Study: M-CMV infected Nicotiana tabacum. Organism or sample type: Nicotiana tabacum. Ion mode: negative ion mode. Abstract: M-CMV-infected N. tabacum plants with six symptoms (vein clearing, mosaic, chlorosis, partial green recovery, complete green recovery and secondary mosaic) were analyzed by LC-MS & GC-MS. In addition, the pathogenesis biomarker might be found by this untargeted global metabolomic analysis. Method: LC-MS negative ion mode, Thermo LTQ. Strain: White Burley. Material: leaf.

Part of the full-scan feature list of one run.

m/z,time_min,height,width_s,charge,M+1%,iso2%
441.4,4.50,8.6e2,3,-,-,-
390.3,4.50,8.2e2,8,-,-,-
493.2,4.50,8.0e2,4,-,-,-
629.2,4.51,1.4e3,3,-,-,-
142.1,4.51,1.2e3,19,-,-,-
497.4,4.51,1.1e3,3,-,-,-
573.4,4.51,1.0e3,3,1,51,-
644.5,4.51,9.2e2,16,-,-,-
671.6,4.51,9.2e2,5,-,-,-
627.4,4.51,8.3e2,9,-,-,-
682.8,4.51,8.3e2,5,-,-,-
347.3,4.51,8.3e2,4,-,-,-
421.2,4.51,7.9e2,6,-,-,-
724.3,4.51,7.2e2,5,-,-,-
801.3,4.52,1.8e3,3,1,65,-
313.2,4.52,1.5e3,5,-,-,-
317.5,4.52,1.2e3,27,-,-,-
713.0,4.52,9.1e2,4,-,-,-
561.3,4.52,8.1e2,5,-,-,-
644.8,4.52,7.7e2,3,-,-,-
346.5,4.52,7.5e2,9,-,-,-
656.7,4.52,7.5e2,9,-,-,-
478.6,4.52,7.3e2,11,-,-,-
321.3,4.52,7.2e2,9,-,-,-
327.3,4.52,4.7e3,2,-,-,-
409.3,4.52,4.1e3,2,-,-,-
851.5,4.52,3.3e3,2,-,-,-
621.5,4.52,2.0e3,4,-,-,-
500.3,4.52,9.8e2,3,-,-,-
470.6,4.52,7.7e2,11,-,-,-
479.4,4.52,7.6e2,4,-,-,-
465.4,4.53,1.9e3,1,1,25,-
621.1,4.53,1.5e3,3,-,-,-
460.5,4.53,1.0e3,5,-,-,-
723.3,4.53,9.7e2,3,-,-,-
417.3,4.53,8.8e2,11,-,-,-
376.6,4.53,8.4e2,4,-,-,-
232.1,4.53,7.9e2,18,-,-,-
372.9,4.54,1.6e3,9,-,-,-
266.5,4.54,1.3e3,5,-,-,-
488.4,4.54,1.1e3,6,-,-,-
489.3,4.54,9.7e2,5,-,-,-
357.4,4.55,3.0e3,2,1,28,-
361.2,4.55,1.6e3,3,-,-,-
605.6,4.55,8.3e2,7,-,-,-
448.3,4.55,8.0e2,8,-,-,-
630.6,4.55,7.6e2,7,-,-,-
357.0,4.56,3.1e3,4,-,-,-
343.3,4.56,1.4e3,6,-,-,-
314.6,4.56,1.2e3,5,-,-,-
771.2,4.56,1.1e3,3,1,71,-
277.2,4.56,1.1e3,4,-,-,-
405.0,4.56,7.5e2,4,-,-,-
144.1,4.56,3.0e3,3,-,-,-
577.3,4.56,1.4e3,19,-,-,-
403.2,4.56,1.1e3,9,-,-,-
481.3,4.56,8.5e2,9,-,-,-
247.0,4.56,7.6e2,12,-,-,-
820.7,4.56,7.2e2,5,-,-,-
519.5,4.57,3.0e3,9,-,-,-
323.2,4.57,2.0e3,2,-,-,-
537.4,4.57,1.1e3,2,-,-,-
393.2,4.57,9.0e2,9,-,-,-
523.3,4.58,4.5e3,3,1,20,-
965.3,4.58,2.6e3,2,-,-,-
881.6,4.58,1.8e3,5,-,-,-
568.6,4.58,1.6e3,4,-,-,-
569.1,4.58,1.5e3,7,-,-,-
807.6,4.58,1.1e3,8,-,-,-
451.5,4.58,1.1e3,10,-,-,-
349.2,4.58,1.1e3,5,-,-,-
324.4,4.58,1.1e3,11,-,-,-
434.4,4.58,8.6e2,8,-,-,-
590.7,4.58,7.3e2,6,-,-,-
742.6,4.59,1.1e3,7,-,-,-
777.6,4.59,8.8e2,5,-,-,-
435.2,4.59,8.4e2,7,-,-,-
869.2,4.59,8.4e2,5,-,-,-
626.3,4.59,8.3e2,6,-,-,-
692.4,4.59,8.2e2,8,-,-,-
646.5,4.59,7.4e2,8,-,-,-
106.2,4.60,3.3e3,15,-,-,-
453.4,4.60,2.0e3,3,-,-,-
385.0,4.60,1.6e3,3,-,-,-
415.3,4.60,1.4e3,2,-,-,-
673.3,4.60,1.3e3,2,1,48,-
305.2,4.60,1.2e3,4,-,-,-
833.4,4.60,1.1e3,6,1,42,-
432.9,4.60,1.1e3,4,-,-,-
513.2,4.60,9.3e2,19,-,-,-
402.4,4.60,8.2e2,8,-,-,-
563.3,4.61,1.5e3,7,-,-,-
541.3,4.61,1.3e3,4,-,-,-
273.2,4.61,1.3e3,4,-,-,-
683.0,4.61,1.3e3,7,-,-,-
287.1,4.61,1.0e3,8,-,-,-
665.2,4.61,8.8e2,6,1,46,-
808.7,4.61,8.8e2,7,-,-,-
495.0,4.61,7.5e2,4,-,-,-
307.3,4.61,5.1e3,2,-,-,-
341.3,4.61,4.6e3,3,1,28,-
539.5,4.61,3.8e3,2,1,32,-
607.2,4.61,1.3e3,11,-,-,-
328.3,4.61,9.1e2,6,-,-,-
308.5,4.62,2.8e3,3,-,-,-
310.3,4.62,2.5e3,2,-,-,-
409.0,4.62,2.0e3,3,-,-,-
272.8,4.62,1.8e3,33,-,-,-
691.1,4.62,1.2e3,4,-,-,-
525.4,4.62,9.8e2,6,-,-,-
490.8,4.62,9.1e2,3,-,-,-
518.8,4.62,9.0e2,5,-,-,-
502.4,4.62,7.8e2,3,-,-,-
526.8,4.62,7.2e2,3,-,-,-
579.4,4.63,4.7e3,2,1,30,20
433.4,4.63,2.0e3,3,-,-,-
365.1,4.63,9.6e2,6,-,-,-
431.3,4.63,8.2e2,8,-,-,-
764.9,4.63,7.3e2,5,-,-,-
583.1,4.64,5.9e3,2,1,28,-
359.4,4.64,2.5e3,3,-,-,-
370.8,4.64,1.7e3,5,-,-,-
483.1,4.64,1.5e3,3,-,-,-
441.3,4.64,1.3e3,5,-,-,-
405.3,4.64,9.1e2,4,-,-,-
601.4,4.64,8.7e2,11,-,-,-
663.5,4.64,8.6e2,9,-,-,-
808.3,4.64,8.3e2,5,-,-,-
355.3,4.65,2.7e3,2,-,-,-
356.6,4.65,1.8e3,6,-,-,-
289.2,4.65,1.6e3,4,-,-,-
605.0,4.65,1.3e3,2,-,-,-
582.4,4.65,1.3e3,4,-,-,-
520.5,4.65,1.2e3,13,-,-,-
439.1,4.65,1.1e3,3,-,-,-
661.4,4.65,1.0e3,18,-,-,-
397.3,4.65,8.3e2,4,-,-,-
197.0,4.65,4.1e3,2,-,-,-
178.3,4.65,2.0e3,9,-,-,-
111.1,4.65,1.8e3,5,-,-,-
86.1,4.65,1.7e3,21,-,-,-
578.4,4.65,1.7e3,4,-,-,-
440.3,4.65,1.3e3,10,-,-,-
212.2,4.65,1.2e3,14,-,-,-
361.4,4.65,1.2e3,2,-,-,-
388.6,4.65,1.0e3,15,-,-,-
545.6,4.65,9.3e2,11,-,-,-
258.9,4.65,9.3e2,25,-,-,-
610.6,4.65,8.4e2,10,-,-,-
817.0,4.65,8.3e2,2,-,-,-
837.4,4.65,7.8e2,7,-,-,-
468.7,4.65,7.5e2,2,-,-,-
456.5,4.66,2.2e3,2,-,-,-
211.1,4.66,1.8e3,3,-,-,-
705.3,4.66,1.2e3,8,-,-,-
595.2,4.66,8.4e2,5,-,-,-
418.6,4.66,7.4e2,5,-,-,-
489.3,4.67,2.4e3,3,1,32,-
775.2,4.67,1.7e3,1,-,-,-
277.2,4.67,1.3e3,2,-,-,-
696.9,4.67,1.1e3,3,-,-,-
379.0,4.67,1.0e3,13,-,-,-
480.5,4.67,1.0e3,3,-,-,-
704.5,4.67,1.0e3,3,-,-,-
369.4,4.67,9.9e2,4,-,-,-
481.2,4.67,7.9e2,13,-,-,-
247.2,4.67,7.8e2,5,-,-,-
415.0,4.67,7.4e2,3,-,-,-
357.4,4.68,3.7e3,6,1,38,-
573.4,4.68,1.0e3,2,-,-,-
575.4,4.68,9.3e2,3,-,-,-
678.6,4.68,8.4e2,9,-,-,-
688.5,4.68,8.2e2,15,-,-,-
572.5,4.68,7.3e2,11,-,-,-
174.2,4.69,6.0e3,2,-,-,-
555.3,4.69,5.4e3,2,1,31,12
747.3,4.69,3.6e3,2,1,39,-
264.8,4.69,1.4e3,7,-,-,-
518.8,4.69,1.3e3,5,-,-,-
707.1,4.69,8.1e2,2,-,-,-
725.2,4.69,7.9e2,3,-,-,-
429.3,4.69,7.8e2,16,-,-,-
559.3,4.69,3.5e3,2,1,41,-
597.5,4.69,1.3e3,4,-,-,-
348.5,4.69,1.0e3,3,-,-,-
641.0,4.69,9.4e2,5,-,-,-
367.3,4.69,9.2e2,4,-,-,-
351.5,4.69,8.2e2,5,-,-,-
709.4,4.69,8.1e2,4,1,67,-
623.4,4.69,7.3e2,5,-,-,-
674.4,4.70,1.0e3,13,-,-,-
475.2,4.70,9.4e2,7,-,-,-
819.5,4.70,9.4e2,8,-,-,-
459.1,4.71,1.4e3,4,-,-,-
565.2,4.71,1.2e3,5,-,-,-
463.4,4.71,1.1e3,3,-,-,-
642.8,4.71,1.0e3,3,-,-,-
265.2,4.71,9.2e2,5,-,-,-
368.4,4.71,8.9e2,8,-,-,-
604.9,4.71,8.4e2,3,-,-,-
